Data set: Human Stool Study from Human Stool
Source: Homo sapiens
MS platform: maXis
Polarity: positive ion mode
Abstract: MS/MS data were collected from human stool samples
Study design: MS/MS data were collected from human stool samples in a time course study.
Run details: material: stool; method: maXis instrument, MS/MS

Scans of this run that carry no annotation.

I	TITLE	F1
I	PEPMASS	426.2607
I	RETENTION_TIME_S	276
[99.047,669],
[109.069,222],
[111.048,434],
[120.087,172],
[122.071,420],
[125.063,304],
[129.058,312],
[133.091,1000],
[137.064,225],
[144.083,240],
[150.098,181],
[155.076,620],
[167.093,187],
[177.116,293],
[180.108,521],
[185.138,225],
[210.119,248],
[280.128,171],
[302.031,542],
[304.030,394],
[323.145,179],
[424.202,225]
$$$$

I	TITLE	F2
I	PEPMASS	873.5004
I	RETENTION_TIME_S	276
[129.107,11],
[133.091,13],
[151.106,11],
[155.079,12],
[159.099,11],
[180.107,39],
[181.110,11],
[206.133,11],
[207.073,12],
[215.143,13],
[229.163,23],
[245.168,12],
[249.142,11],
[272.141,11],
[293.197,14],
[305.195,34],
[306.198,13],
[406.187,12],
[422.201,12],
[444.268,32],
[871.555,12],
[873.502,1000]
$$$$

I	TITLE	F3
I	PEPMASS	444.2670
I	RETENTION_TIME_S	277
[134.065,73],
[150.060,90],
[152.076,234],
[154.092,91],
[166.092,79],
[168.108,116],
[227.127,113],
[228.133,71],
[229.142,110],
[241.143,59],
[283.155,114],
[293.197,45],
[299.151,50],
[301.167,1000],
[302.169,185],
[317.162,121],
[319.177,53],
[426.256,67],
[444.267,219]
$$$$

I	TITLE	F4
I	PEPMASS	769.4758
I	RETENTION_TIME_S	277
[180.106,194],
[185.134,160],
[187.114,394],
[229.160,139],
[258.156,147],
[286.150,431],
[301.164,215],
[305.198,187],
[329.195,122],
[357.191,536],
[358.193,207],
[399.239,255],
[425.261,135],
[426.252,129],
[442.284,262],
[444.266,1000],
[445.273,295],
[470.279,709],
[471.281,190],
[555.373,206],
[583.367,363],
[584.372,135]
$$$$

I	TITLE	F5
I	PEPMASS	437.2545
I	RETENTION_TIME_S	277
[120.084,783],
[137.066,287],
[160.082,215],
[177.114,223],
[180.110,1000],
[181.113,229],
[200.111,217],
[204.111,211],
[247.155,232],
[263.152,220],
[288.097,254],
[296.170,202],
[316.124,223],
[331.186,347],
[347.182,284],
[349.197,351],
[393.227,326],
[419.233,211],
[435.215,309],
[435.232,247],
[435.240,344],
[437.259,287]
$$$$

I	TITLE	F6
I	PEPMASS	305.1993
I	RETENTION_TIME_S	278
[95.090,46],
[108.086,183],
[120.086,151],
[121.093,97],
[124.081,216],
[138.097,232],
[162.098,96],
[166.093,106],
[167.100,49],
[180.109,1000],
[181.112,132],
[245.175,184]
$$$$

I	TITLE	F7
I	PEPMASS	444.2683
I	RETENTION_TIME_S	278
[126.096,42],
[134.065,60],
[150.060,53],
[152.077,216],
[154.092,69],
[166.092,65],
[168.108,96],
[227.127,79],
[228.134,52],
[229.142,122],
[241.142,60],
[283.155,110],
[301.167,1000],
[302.170,177],
[317.162,52],
[319.178,45],
[426.257,59],
[444.269,183]
$$$$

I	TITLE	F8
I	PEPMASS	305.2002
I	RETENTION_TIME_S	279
[95.090,45],
[108.086,183],
[120.086,126],
[121.093,110],
[124.081,184],
[138.097,216],
[162.098,111],
[166.093,142],
[167.100,41],
[180.110,1000],
[181.112,109],
[245.175,157]
$$$$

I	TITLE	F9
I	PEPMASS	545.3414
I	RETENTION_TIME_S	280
[111.048,369],
[113.066,191],
[133.091,1000],
[136.081,186],
[137.066,136],
[155.078,318],
[166.093,211],
[168.110,156],
[169.104,154],
[177.121,331],
[180.109,569],
[181.092,147],
[185.133,174],
[195.130,159],
[199.104,237],
[201.127,145],
[206.124,132],
[215.088,129],
[229.167,138],
[239.160,180],
[243.132,266],
[287.163,129]
$$$$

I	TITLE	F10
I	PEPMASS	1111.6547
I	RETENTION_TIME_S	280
[99.047,14],
[133.090,48],
[136.082,15],
[137.064,23],
[138.063,13],
[155.077,27],
[175.102,14],
[177.117,17],
[180.107,25],
[182.088,15],
[229.163,14],
[276.110,21],
[305.201,51],
[378.220,14],
[426.118,14],
[465.193,14],
[775.463,14],
[1091.693,14],
[1107.703,17],
[1108.307,14],
[1108.714,28],
[1111.654,1000]
$$$$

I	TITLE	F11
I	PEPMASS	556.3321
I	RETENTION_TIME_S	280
[120.085,355],
[133.092,727],
[155.078,221],
[166.095,380],
[177.119,374],
[180.110,1000],
[187.151,227],
[210.123,250],
[214.128,242],
[217.111,244],
[243.132,226],
[261.143,571],
[305.170,251],
[349.198,392],
[393.225,464],
[394.225,317],
[433.223,291],
[437.255,431],
[438.263,278],
[539.301,228],
[540.305,297],
[547.306,245]
$$$$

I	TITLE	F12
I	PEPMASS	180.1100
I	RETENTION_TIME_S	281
[91.059,129],
[93.075,63],
[94.071,44],
[105.057,44],
[106.069,76],
[108.049,45],
[110.097,57],
[120.086,385],
[121.056,52],
[121.091,158],
[122.062,126],
[124.081,43],
[134.109,48],
[136.082,1000],
[136.937,46],
[137.081,87],
[138.096,44],
[145.096,45],
[154.127,42],
[154.980,43],
[155.974,46],
[162.103,41]
$$$$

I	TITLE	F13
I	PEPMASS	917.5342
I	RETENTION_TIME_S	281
[99.050,13],
[115.094,14],
[133.090,29],
[136.080,12],
[166.093,17],
[168.108,19],
[177.120,38],
[180.109,45],
[182.092,20],
[210.142,12],
[245.122,15],
[245.180,12],
[257.050,13],
[305.198,75],
[305.234,15],
[306.200,12],
[363.210,14],
[365.237,16],
[463.228,13],
[572.319,14],
[738.372,12],
[917.534,1000]
$$$$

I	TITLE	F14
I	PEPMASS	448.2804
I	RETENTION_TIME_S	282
[120.087,793],
[121.092,193],
[133.092,375],
[144.085,506],
[145.139,249],
[146.035,190],
[146.104,227],
[155.079,226],
[159.099,242],
[161.070,195],
[166.093,271],
[177.121,266],
[180.109,1000],
[184.113,198],
[188.079,856],
[188.109,231],
[205.104,264],
[218.107,272],
[219.162,289],
[233.080,351],
[277.109,221],
[301.159,196]
$$$$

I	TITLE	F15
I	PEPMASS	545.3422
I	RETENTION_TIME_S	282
[99.048,209],
[111.048,179],
[120.084,252],
[127.092,205],
[133.091,478],
[155.085,183],
[168.108,228],
[177.122,197],
[180.110,775],
[185.138,174],
[196.114,538],
[215.150,185],
[219.125,172],
[229.163,622],
[238.063,184],
[244.142,174],
[254.124,184],
[256.141,1000],
[263.152,312],
[286.187,402],
[287.162,197],
[458.227,188]
$$$$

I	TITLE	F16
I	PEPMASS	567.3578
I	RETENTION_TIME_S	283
[91.051,129],
[111.050,376],
[113.065,200],
[133.092,1000],
[136.082,144],
[137.066,351],
[139.045,118],
[151.104,142],
[155.077,379],
[175.102,194],
[177.120,388],
[180.109,430],
[195.131,193],
[199.107,177],
[210.128,121],
[239.156,146],
[243.134,184],
[305.196,126],
[331.191,125],
[564.320,132],
[564.828,187],
[565.325,141]
$$$$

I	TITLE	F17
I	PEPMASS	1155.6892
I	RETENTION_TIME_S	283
[131.075,10],
[133.092,50],
[155.076,19],
[156.081,12],
[161.105,9],
[177.121,19],
[178.122,17],
[199.107,9],
[200.111,9],
[243.134,16],
[265.172,8],
[287.168,12],
[305.200,21],
[331.190,20],
[375.224,18],
[387.246,12],
[1134.714,19],
[1135.713,12],
[1151.735,11],
[1152.754,10],
[1153.759,13],
[1155.690,1000]
$$$$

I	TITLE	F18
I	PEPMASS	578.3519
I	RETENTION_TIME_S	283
[111.049,279],
[129.061,245],
[133.091,681],
[155.077,384],
[166.094,402],
[168.106,400],
[175.105,252],
[177.119,464],
[180.111,1000],
[195.128,305],
[199.103,396],
[217.117,375],
[243.132,469],
[261.144,515],
[284.134,418],
[286.157,303],
[305.170,624],
[305.201,518],
[349.201,362],
[393.226,801],
[437.256,882],
[481.291,421]
$$$$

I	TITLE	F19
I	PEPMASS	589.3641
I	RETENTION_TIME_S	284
[133.093,423],
[138.095,110],
[155.077,140],
[163.045,110],
[166.097,108],
[180.110,347],
[195.017,121],
[215.151,151],
[261.174,106],
[267.121,115],
[287.153,121],
[305.198,229],
[331.185,111],
[349.196,108],
[393.228,141],
[437.256,130],
[564.321,107],
[565.318,104],
[586.335,767],
[586.836,1000],
[587.337,508],
[587.834,131]
$$$$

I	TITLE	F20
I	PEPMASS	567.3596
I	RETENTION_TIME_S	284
[111.049,374],
[113.066,143],
[133.093,1000],
[137.067,312],
[139.083,122],
[151.105,178],
[155.076,367],
[157.096,125],
[175.103,143],
[177.120,459],
[180.110,496],
[181.092,136],
[182.091,167],
[199.108,249],
[239.160,123],
[243.136,179],
[262.101,124],
[305.196,133],
[327.214,159],
[331.192,143],
[419.249,148],
[564.317,161]
$$$$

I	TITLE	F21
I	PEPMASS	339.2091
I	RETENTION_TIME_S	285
[136.083,482],
[164.079,1000],
[165.082,136],
[182.090,204]
$$$$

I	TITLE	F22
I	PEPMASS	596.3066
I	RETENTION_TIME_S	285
[180.112,127],
[274.099,44],
[292.112,1000],
[293.115,130],
[294.109,50],
[345.199,105],
[470.289,109],
[472.269,189],
[473.273,51]
$$$$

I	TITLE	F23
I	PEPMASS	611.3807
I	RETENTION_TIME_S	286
[133.092,211],
[166.095,77],
[177.119,97],
[180.110,185],
[287.163,76],
[343.183,508],
[344.190,643],
[345.198,1000],
[346.200,211],
[466.256,79],
[468.272,134],
[469.277,117],
[470.289,715],
[471.292,241],
[484.267,62],
[485.275,72],
[486.286,623],
[487.287,164],
[591.342,59],
[608.347,222],
[608.850,203],
[609.358,304]
$$$$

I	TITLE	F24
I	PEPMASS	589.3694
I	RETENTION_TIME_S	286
[111.050,152],
[133.093,1000],
[137.066,174],
[153.063,135],
[155.078,359],
[166.095,126],
[175.102,146],
[177.121,427],
[180.111,490],
[195.130,165],
[199.107,135],
[217.119,183],
[239.163,212],
[243.135,181],
[263.153,129],
[283.183,120],
[287.163,352],
[371.247,121],
[393.227,117],
[586.334,263],
[586.836,349],
[587.336,226]
$$$$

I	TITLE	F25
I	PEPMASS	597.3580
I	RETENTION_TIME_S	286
[133.092,44],
[180.111,134],
[185.138,46],
[292.111,1000],
[293.113,132],
[294.108,54],
[345.198,132],
[470.289,89],
[472.269,181],
[473.271,63],
[597.359,181]
$$$$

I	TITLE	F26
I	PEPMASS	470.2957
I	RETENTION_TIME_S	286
[110.077,111],
[124.085,72],
[130.093,66],
[133.093,157],
[137.066,66],
[144.083,81],
[150.063,117],
[157.088,70],
[166.096,80],
[168.085,110],
[168.106,89],
[177.117,138],
[180.109,181],
[182.101,108],
[196.114,87],
[270.152,62],
[277.112,61],
[345.198,1000],
[346.201,175],
[347.186,299],
[467.245,62],
[468.342,71]
$$$$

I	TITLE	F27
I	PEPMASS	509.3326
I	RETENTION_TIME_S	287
[120.086,527],
[133.093,276],
[154.091,195],
[159.106,195],
[166.094,178],
[167.089,192],
[168.109,287],
[180.111,1000],
[181.115,187],
[201.079,177],
[210.122,198],
[213.134,233],
[229.133,180],
[229.164,179],
[253.172,197],
[267.127,180],
[283.156,204],
[309.144,205],
[316.165,206],
[506.299,277],
[506.794,200],
[507.332,233]
$$$$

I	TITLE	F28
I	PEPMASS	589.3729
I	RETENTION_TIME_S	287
[95.053,97],
[109.037,86],
[111.050,295],
[113.067,142],
[120.087,81],
[131.077,108],
[133.093,1000],
[137.067,169],
[155.078,256],
[157.094,98],
[166.096,80],
[175.104,129],
[177.120,310],
[180.109,224],
[195.132,137],
[199.107,172],
[221.149,113],
[239.160,135],
[243.136,130],
[245.149,79],
[287.162,214],
[586.839,137]
$$$$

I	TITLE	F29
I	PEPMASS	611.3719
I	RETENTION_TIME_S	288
[133.092,99],
[155.077,44],
[166.094,47],
[180.111,156],
[343.181,266],
[344.189,322],
[345.197,462],
[346.201,142],
[393.227,47],
[437.257,51],
[468.276,54],
[469.274,43],
[470.289,432],
[471.290,137],
[485.277,49],
[486.285,363],
[487.287,121],
[591.343,45],
[608.347,171],
[608.848,188],
[609.356,303],
[611.364,1000]
$$$$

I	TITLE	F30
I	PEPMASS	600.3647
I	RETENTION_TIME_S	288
[120.087,262],
[133.093,815],
[155.079,269],
[177.119,468],
[180.110,562],
[217.114,371],
[229.164,262],
[261.142,601],
[292.111,995],
[293.112,521],
[294.109,313],
[305.172,536],
[345.195,507],
[349.200,762],
[393.227,1000],
[437.255,755],
[472.271,353],
[473.268,312],
[481.286,542],
[525.315,332],
[597.354,262],
[598.362,406]
$$$$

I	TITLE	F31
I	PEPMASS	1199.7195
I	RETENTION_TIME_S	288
[133.092,36],
[133.117,19],
[134.095,18],
[155.079,31],
[171.113,18],
[177.118,47],
[180.110,25],
[199.106,18],
[221.150,15],
[229.168,14],
[241.108,14],
[243.133,28],
[245.144,14],
[305.199,28],
[331.185,22],
[375.218,19],
[376.219,16],
[419.253,27],
[1178.737,19],
[1195.778,16],
[1196.764,13],
[1199.720,1000]
$$$$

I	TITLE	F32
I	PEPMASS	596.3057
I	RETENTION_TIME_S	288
[133.092,142],
[155.077,43],
[166.095,48],
[177.121,76],
[180.111,216],
[263.152,58],
[274.099,74],
[287.166,43],
[292.110,1000],
[293.114,148],
[294.108,66],
[345.196,75],
[349.204,46],
[470.286,100],
[472.268,118]
$$$$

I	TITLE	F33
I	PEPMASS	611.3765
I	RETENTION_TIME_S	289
[133.093,42],
[142.094,50],
[166.094,85],
[180.111,64],
[344.190,67],
[345.199,795],
[346.203,162],
[470.290,921],
[471.293,311],
[472.296,60],
[486.286,662],
[487.288,197],
[608.847,47],
[609.356,44],
[611.375,1000]
$$$$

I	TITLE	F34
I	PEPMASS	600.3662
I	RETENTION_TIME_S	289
[133.093,586],
[137.064,314],
[155.078,326],
[177.121,717],
[180.111,1000],
[199.105,383],
[217.116,686],
[243.133,502],
[261.145,843],
[292.112,467],
[293.117,577],
[294.109,445],
[305.172,582],
[345.199,322],
[349.201,795],
[393.231,917],
[437.261,921],
[438.261,314],
[472.268,447],
[473.274,328],
[481.287,794],
[598.361,326]
$$$$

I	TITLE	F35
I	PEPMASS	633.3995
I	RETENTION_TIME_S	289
[111.049,68],
[113.065,86],
[133.093,401],
[137.067,60],
[155.078,86],
[177.121,130],
[180.109,103],
[195.131,64],
[199.107,69],
[243.135,63],
[261.142,80],
[287.162,93],
[305.203,60],
[331.188,66],
[343.182,1000],
[344.188,257],
[375.214,73],
[467.267,58],
[630.364,354],
[630.864,389],
[631.366,264],
[631.866,72]
$$$$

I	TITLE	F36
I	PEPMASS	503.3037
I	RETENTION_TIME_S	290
[120.088,239],
[133.094,479],
[140.077,250],
[144.082,320],
[177.120,333],
[180.111,1000],
[189.051,341],
[194.090,229],
[199.116,256],
[201.134,297],
[210.097,338],
[305.173,221],
[341.207,231],
[360.194,237],
[375.219,222],
[391.208,411],
[419.245,273],
[435.238,519],
[437.258,228],
[479.270,414],
[481.288,219],
[503.305,284]
$$$$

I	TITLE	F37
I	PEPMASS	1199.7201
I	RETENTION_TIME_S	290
[131.077,38],
[133.092,39],
[155.079,83],
[177.121,54],
[180.112,66],
[204.095,30],
[213.127,33],
[221.148,32],
[249.153,33],
[268.196,30],
[279.135,39],
[287.163,30],
[305.196,80],
[339.137,32],
[374.246,32],
[375.218,56],
[453.222,36],
[544.261,44],
[595.507,30],
[837.301,37],
[1196.499,32],
[1199.722,1000]
$$$$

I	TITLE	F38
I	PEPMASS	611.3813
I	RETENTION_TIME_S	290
[124.083,42],
[133.093,177],
[137.067,46],
[142.093,47],
[155.078,47],
[166.095,84],
[177.121,88],
[180.111,92],
[243.134,42],
[287.163,44],
[344.188,83],
[345.199,996],
[346.201,183],
[470.289,1000],
[471.292,307],
[472.294,66],
[484.268,49],
[486.285,702],
[487.287,213],
[488.291,40],
[609.356,52],
[611.374,813]
$$$$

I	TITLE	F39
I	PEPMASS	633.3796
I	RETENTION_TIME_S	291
[111.049,63],
[133.092,141],
[137.066,32],
[155.079,53],
[166.095,34],
[177.121,76],
[180.112,78],
[261.144,53],
[305.173,50],
[331.190,32],
[343.182,361],
[344.187,99],
[349.202,41],
[393.229,42],
[437.257,65],
[467.267,29],
[481.285,47],
[630.364,333],
[630.864,344],
[631.367,180],
[631.868,76],
[633.372,1000]
$$$$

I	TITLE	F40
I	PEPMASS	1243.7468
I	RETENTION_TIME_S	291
[111.047,11],
[133.092,37],
[134.096,11],
[144.071,11],
[155.079,23],
[177.120,14],
[178.125,10],
[180.110,11],
[188.151,10],
[191.100,10],
[221.149,10],
[243.133,20],
[276.121,17],
[287.163,16],
[309.208,13],
[331.189,19],
[419.257,24],
[447.250,10],
[1136.999,10],
[1223.762,15],
[1239.808,12],
[1243.747,1000]
$$$$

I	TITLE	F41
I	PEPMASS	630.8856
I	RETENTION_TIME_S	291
[111.050,182],
[120.086,187],
[133.092,1000],
[137.066,202],
[155.079,205],
[177.120,692],
[180.111,292],
[199.104,180],
[215.151,180],
[217.117,235],
[261.143,426],
[287.162,215],
[305.173,502],
[331.189,271],
[349.202,353],
[393.230,359],
[437.259,498],
[481.285,348],
[525.311,324],
[569.340,193],
[608.343,244],
[608.840,187]
$$$$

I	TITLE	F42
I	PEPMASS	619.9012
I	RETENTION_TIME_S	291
[111.048,186],
[133.092,1000],
[137.067,202],
[155.077,197],
[173.087,127],
[177.120,543],
[180.110,318],
[199.105,210],
[217.113,256],
[221.150,138],
[243.132,156],
[261.143,458],
[287.162,183],
[305.172,326],
[349.202,344],
[375.223,126],
[393.228,551],
[437.257,600],
[481.286,524],
[482.287,156],
[525.316,157],
[618.268,185]
$$$$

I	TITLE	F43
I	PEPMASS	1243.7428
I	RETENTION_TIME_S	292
[133.092,48],
[137.065,18],
[155.076,24],
[175.104,15],
[177.120,32],
[180.108,21],
[191.097,14],
[197.122,13],
[199.108,14],
[239.159,16],
[245.151,14],
[287.162,13],
[305.203,19],
[331.191,20],
[380.169,14],
[420.253,15],
[463.268,17],
[491.177,13],
[515.237,14],
[1239.803,18],
[1240.799,13],
[1243.741,1000]
$$$$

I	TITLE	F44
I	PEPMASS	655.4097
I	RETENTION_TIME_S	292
[111.049,176],
[133.092,1000],
[137.065,176],
[155.077,302],
[166.092,127],
[177.120,482],
[180.111,297],
[229.165,113],
[239.159,141],
[243.134,197],
[261.143,158],
[287.167,122],
[305.168,155],
[305.195,147],
[327.214,134],
[331.187,221],
[375.221,169],
[484.268,192],
[510.248,117],
[652.376,445],
[652.874,367],
[653.378,335]
$$$$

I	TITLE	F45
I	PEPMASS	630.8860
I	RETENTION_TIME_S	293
[111.050,463],
[113.066,191],
[120.086,294],
[133.092,1000],
[137.066,220],
[155.078,430],
[175.107,206],
[177.119,424],
[180.110,331],
[199.105,184],
[217.116,206],
[239.162,180],
[243.133,266],
[261.145,191],
[283.186,286],
[287.159,298],
[343.182,587],
[393.228,239],
[437.254,356],
[481.284,329],
[482.289,220],
[525.310,179]
$$$$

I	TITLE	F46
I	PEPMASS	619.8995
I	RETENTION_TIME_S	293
[133.092,1000],
[155.077,224],
[168.109,218],
[177.119,322],
[180.109,533],
[183.157,200],
[199.106,220],
[217.114,239],
[243.137,312],
[261.142,314],
[305.176,335],
[349.198,653],
[393.228,569],
[437.256,672],
[481.286,806],
[482.295,210],
[525.312,480],
[540.031,372],
[569.340,327],
[613.362,225],
[617.352,218],
[618.373,231]
$$$$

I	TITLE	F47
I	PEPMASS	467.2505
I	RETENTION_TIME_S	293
[110.077,108],
[130.072,238],
[133.092,128],
[144.087,117],
[150.062,1000],
[152.077,294],
[159.099,272],
[160.100,113],
[180.110,678],
[185.078,173],
[249.116,155],
[263.129,246],
[275.132,135],
[281.141,520],
[282.145,192],
[290.144,123],
[301.169,467],
[302.176,113],
[318.196,131],
[319.122,186],
[344.188,175],
[345.194,321]
$$$$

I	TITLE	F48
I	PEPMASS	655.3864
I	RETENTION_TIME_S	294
[111.048,91],
[113.062,80],
[133.090,653],
[137.064,129],
[175.100,120],
[177.118,214],
[180.107,191],
[199.102,90],
[217.110,101],
[243.132,109],
[261.138,126],
[305.166,175],
[305.189,102],
[349.195,99],
[393.221,126],
[437.250,153],
[481.278,146],
[484.258,149],
[652.365,1000],
[652.867,793],
[653.367,604],
[653.873,141]
$$$$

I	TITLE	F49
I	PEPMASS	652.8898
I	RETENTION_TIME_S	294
[111.047,194],
[133.090,1000],
[155.075,238],
[173.083,165],
[177.116,296],
[180.107,240],
[199.101,122],
[217.112,153],
[243.129,164],
[261.138,247],
[287.158,185],
[305.169,251],
[341.161,121],
[344.188,115],
[349.193,248],
[393.221,321],
[394.226,129],
[437.251,408],
[481.278,312],
[482.246,215],
[484.260,171],
[525.304,239]
$$$$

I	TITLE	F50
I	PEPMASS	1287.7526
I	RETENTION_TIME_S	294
[133.090,56],
[141.060,13],
[155.074,37],
[173.089,14],
[177.116,51],
[201.116,16],
[221.148,16],
[223.154,12],
[239.152,13],
[243.126,24],
[244.134,17],
[287.154,15],
[288.159,15],
[331.185,31],
[332.190,14],
[357.198,13],
[375.216,36],
[637.335,18],
[776.280,13],
[1285.614,13],
[1285.793,16],
[1287.753,1000]
$$$$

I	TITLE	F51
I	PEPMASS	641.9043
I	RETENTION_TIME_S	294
[133.090,110],
[177.116,61],
[343.176,265],
[344.183,1000],
[345.188,990],
[346.190,372],
[347.191,41],
[393.223,42],
[437.249,57],
[469.272,93],
[470.276,235],
[471.280,113],
[481.277,49],
[513.259,153],
[514.262,107],
[638.348,411],
[639.352,370],
[640.352,101]
$$$$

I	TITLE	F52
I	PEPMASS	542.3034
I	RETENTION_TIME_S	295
[126.094,41],
[150.095,50],
[166.091,68],
[167.099,71],
[168.107,129],
[175.120,41],
[180.107,289],
[231.075,49],
[242.093,44],
[257.136,94],
[275.186,67],
[293.200,42],
[295.176,42],
[315.124,58],
[317.160,131],
[364.212,48],
[382.229,55],
[417.217,63],
[419.207,52],
[540.238,53],
[540.279,48],
[542.302,1000]
$$$$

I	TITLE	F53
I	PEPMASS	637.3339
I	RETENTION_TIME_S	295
[343.170,767],
[344.179,1000],
[345.180,462],
[346.182,53],
[468.252,47],
[469.262,370],
[470.266,118],
[512.244,262],
[513.247,83],
[637.332,513]
$$$$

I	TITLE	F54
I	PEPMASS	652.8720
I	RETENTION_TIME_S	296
[111.045,245],
[133.087,1000],
[166.086,207],
[175.100,148],
[177.113,500],
[180.102,389],
[199.099,172],
[217.107,150],
[239.151,142],
[261.132,240],
[287.149,170],
[327.137,172],
[331.178,198],
[341.153,182],
[343.169,180],
[349.184,243],
[393.209,194],
[437.238,332],
[481.264,264],
[482.232,275],
[525.294,284],
[550.308,156]
$$$$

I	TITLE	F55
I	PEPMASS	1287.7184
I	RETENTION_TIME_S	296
[131.070,22],
[133.087,77],
[134.087,24],
[155.071,28],
[168.103,25],
[177.114,59],
[199.095,23],
[204.091,26],
[220.125,19],
[287.150,38],
[294.189,20],
[305.195,26],
[331.180,29],
[366.134,19],
[375.210,26],
[405.213,20],
[419.232,20],
[463.250,27],
[469.248,20],
[637.329,75],
[638.339,43],
[1287.722,1000]
$$$$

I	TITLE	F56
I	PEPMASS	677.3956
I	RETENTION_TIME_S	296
[111.045,162],
[133.087,1000],
[134.090,127],
[137.061,146],
[155.070,195],
[177.112,606],
[180.101,248],
[221.140,135],
[239.151,141],
[243.127,124],
[261.131,177],
[283.176,155],
[287.150,182],
[305.159,134],
[331.178,151],
[349.183,120],
[375.204,189],
[419.232,160],
[481.271,126],
[674.362,779],
[674.862,594],
[675.359,526]
$$$$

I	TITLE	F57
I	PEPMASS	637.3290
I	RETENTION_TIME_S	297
[343.168,378],
[344.176,1000],
[345.178,214],
[469.260,137],
[470.263,49],
[512.243,98],
[637.328,340]
$$$$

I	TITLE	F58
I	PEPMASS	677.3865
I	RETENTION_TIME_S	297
[111.044,113],
[133.086,787],
[177.112,386],
[180.101,108],
[199.099,141],
[217.106,114],
[239.148,114],
[243.124,131],
[261.131,114],
[287.147,156],
[305.158,157],
[331.173,94],
[349.182,149],
[393.210,153],
[419.230,96],
[437.237,195],
[481.263,200],
[525.291,95],
[674.359,1000],
[674.864,858],
[675.364,609],
[675.870,175]
$$$$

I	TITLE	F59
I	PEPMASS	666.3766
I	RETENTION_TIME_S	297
[111.044,147],
[133.086,1000],
[134.090,125],
[137.061,256],
[155.069,267],
[173.078,119],
[177.112,341],
[180.102,252],
[199.098,171],
[217.105,292],
[239.149,139],
[243.122,243],
[261.130,396],
[305.157,455],
[349.183,325],
[350.189,118],
[393.210,290],
[437.235,442],
[481.266,521],
[482.268,133],
[525.294,295],
[569.314,122]
$$$$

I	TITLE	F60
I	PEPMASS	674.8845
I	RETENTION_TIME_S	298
[111.045,183],
[133.086,1000],
[155.070,191],
[156.074,166],
[177.113,664],
[180.102,331],
[199.096,157],
[217.105,285],
[243.126,275],
[261.131,373],
[287.149,217],
[305.158,361],
[331.177,189],
[349.184,510],
[375.204,176],
[393.212,307],
[437.237,464],
[438.236,152],
[481.265,476],
[525.284,328],
[569.317,142],
[652.349,142]
$$$$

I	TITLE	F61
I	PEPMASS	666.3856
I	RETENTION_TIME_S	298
[111.047,163],
[113.063,138],
[131.069,136],
[133.088,1000],
[137.061,141],
[155.072,174],
[177.115,421],
[180.105,194],
[195.125,130],
[217.108,224],
[243.124,147],
[261.135,367],
[305.161,357],
[331.178,176],
[349.189,444],
[393.215,449],
[437.244,585],
[438.242,153],
[481.270,511],
[482.276,164],
[525.296,423],
[569.326,188]
$$$$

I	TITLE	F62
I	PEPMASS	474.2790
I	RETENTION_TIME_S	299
[136.089,164],
[168.104,42],
[170.095,62],
[180.105,61],
[182.095,1000],
[183.098,85],
[474.280,118]
$$$$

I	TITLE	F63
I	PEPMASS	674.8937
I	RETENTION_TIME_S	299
[111.046,167],
[113.062,149],
[131.074,155],
[133.088,1000],
[137.062,227],
[166.092,149],
[177.114,521],
[180.104,230],
[199.098,215],
[221.139,180],
[243.125,176],
[261.135,225],
[287.153,228],
[305.160,298],
[331.179,199],
[349.190,251],
[393.217,322],
[437.241,423],
[481.269,406],
[482.275,187],
[525.296,474],
[569.323,167]
$$$$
